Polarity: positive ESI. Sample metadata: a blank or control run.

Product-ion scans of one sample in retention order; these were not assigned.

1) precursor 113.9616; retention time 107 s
90.9469:737 100.9419:296 108.9536:104 113.9635:999

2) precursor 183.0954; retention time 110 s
99.9453:172 107.9471:93 112.9558:158 113.9621:264 125.0588:148 131.9760:93 140.0481:106 141.9600:999 144.1097:100 145.0468:106 145.9721:113 148.9805:96 159.9695:779 165.0896:117

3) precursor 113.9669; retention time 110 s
90.9459:323 99.9266:25 100.9407:123 103.9410:47 108.9579:47 113.9632:999

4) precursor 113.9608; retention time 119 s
90.9481:171 100.9417:200 101.9601:39 113.9629:999

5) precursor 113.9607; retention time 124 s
90.9484:393 100.9418:184 108.9604:39 111.0030:50 113.9632:999

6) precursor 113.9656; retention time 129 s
90.9471:694 100.9443:170 113.9627:999

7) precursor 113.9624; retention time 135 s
90.9471:495 100.9420:173 104.0032:51 108.9574:101 113.9639:999

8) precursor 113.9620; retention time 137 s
90.9464:363 100.9419:135 113.9630:999

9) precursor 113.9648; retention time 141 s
90.9476:244 99.9955:30 100.9410:66 105.9449:35 108.9585:117 113.9619:999

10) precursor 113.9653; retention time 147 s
90.9474:585 100.9421:451 113.9628:999

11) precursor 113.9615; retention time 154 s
90.9479:300 100.9425:183 108.9508:98 113.9628:999

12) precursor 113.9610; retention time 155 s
90.9474:433 100.9416:144 113.9619:999
